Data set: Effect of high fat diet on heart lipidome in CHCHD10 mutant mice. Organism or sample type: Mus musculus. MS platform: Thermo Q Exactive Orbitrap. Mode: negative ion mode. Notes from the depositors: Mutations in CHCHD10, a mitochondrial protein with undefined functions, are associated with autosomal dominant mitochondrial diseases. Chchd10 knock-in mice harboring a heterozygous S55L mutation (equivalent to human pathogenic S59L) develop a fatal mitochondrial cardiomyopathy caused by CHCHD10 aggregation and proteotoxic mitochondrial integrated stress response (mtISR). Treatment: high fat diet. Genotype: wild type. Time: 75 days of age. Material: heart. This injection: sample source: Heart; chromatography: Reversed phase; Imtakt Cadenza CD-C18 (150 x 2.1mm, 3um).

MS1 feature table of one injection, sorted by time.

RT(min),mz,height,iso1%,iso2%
20.67,877.630,2.5e5,45,15
20.67,872.685,1.8e5,58,-
20.67,678.561,1.5e5,-,-
20.67,844.647,9.8e4,52,-
20.67,695.547,9.5e4,-,-
20.67,936.670,8.7e4,-,-
20.67,309.171,6.7e4,-,-
20.67,658.545,6.3e4,-,-
20.67,996.617,6.2e4,82,-
20.67,876.552,4.7e4,-,-
20.69,993.651,5.1e5,58,16
20.69,942.653,5.0e5,52,16
20.69,1383.874,5.0e5,77,38
20.69,796.549,3.4e5,46,14
20.69,928.628,3.4e5,51,19
20.69,1591.253,3.4e5,110,68
20.69,887.658,1.7e5,-,-
20.69,987.636,1.6e5,65,25
20.69,1061.641,1.3e5,63,-
20.69,850.609,1.2e5,-,-
20.69,959.642,1.1e5,58,-
20.69,915.555,1.0e5,-,-
20.69,1201.767,9.9e4,74,-
20.69,824.604,8.9e4,-,-
20.69,932.626,8.8e4,-,-
20.69,692.341,8.6e4,-,-
20.69,1055.625,7.4e4,-,-
20.69,1009.624,7.2e4,-,-
20.69,970.600,7.0e4,-,-
20.69,971.655,6.9e4,59,-
20.69,819.661,6.4e4,-,-
20.69,1451.861,6.4e4,-,-
20.69,790.598,5.7e4,-,-
20.69,1078.626,5.6e4,-,-
20.69,1044.612,5.6e4,-,-
20.69,889.673,5.6e4,-,-
20.69,1400.864,5.5e4,88,-
20.69,945.705,5.2e4,-,-
20.69,214.673,4.8e4,-,-
20.71,902.611,2.5e5,52,21
20.71,851.614,2.3e5,54,16
20.71,870.623,2.1e5,63,-
20.71,941.637,1.9e5,-,-
20.71,1010.641,1.8e5,55,-
20.71,841.572,1.6e5,49,-
20.71,909.646,1.5e5,-,-
20.71,1541.239,1.3e5,108,51
20.71,998.755,1.2e5,65,-
20.71,214.422,1.0e5,-,-
20.71,1002.599,1.0e5,53,-
20.71,814.544,5.8e4,-,-
20.71,1509.145,5.4e4,-,-
20.71,919.600,5.4e4,-,-
20.71,771.536,5.0e4,-,-
20.71,857.019,5.0e4,-,-
20.71,757.581,4.8e4,-,-
20.73,937.674,7.0e4,-,-
20.75,910.655,2.1e5,-,-
20.75,863.690,1.7e5,60,-
20.75,1001.220,6.4e4,76,-
20.77,1565.237,1.5e5,102,79
20.79,846.668,2.4e5,-,-
20.79,814.642,1.4e5,49,-
20.79,1394.550,8.6e4,-,-
20.79,1515.222,6.8e4,118,72
20.81,915.628,2.7e5,-,-
20.81,883.692,1.8e5,51,15
20.81,883.630,1.8e5,58,-
20.81,207.918,1.2e5,-,-
20.81,676.558,6.8e4,-,-
20.81,1018.597,6.2e4,84,-
20.81,1097.830,5.4e4,54,-
20.81,1000.720,5.2e4,-,-
20.81,208.169,5.1e4,-,-
20.81,709.561,5.0e4,-,-
20.83,889.619,3.0e5,43,36
20.83,972.742,1.3e5,67,23
20.83,976.586,1.3e5,72,29
20.83,894.624,1.3e5,65,-
20.83,912.670,1.2e5,-,-
20.83,979.591,6.3e4,62,52
20.83,946.644,6.1e4,59,-
20.83,945.644,6.0e4,-,-
20.83,988.213,5.0e4,-,-
20.83,831.047,4.7e4,-,-
20.85,731.580,2.6e5,29,-
20.85,961.619,1.7e5,57,24
20.85,933.630,1.3e5,77,-
20.85,983.615,1.1e5,-,-
20.85,1395.051,7.5e4,-,-
20.87,832.612,3.3e5,-,-
20.87,984.626,2.3e5,52,-
20.87,1568.256,8.3e4,43,-
20.87,1029.606,7.2e4,67,-
20.87,1001.614,6.7e4,-,-
20.87,870.667,5.8e4,76,-
20.87,816.591,5.6e4,-,-
20.87,974.596,5.2e4,-,-
20.89,807.612,3.2e5,29,-
20.89,848.581,1.9e5,45,-
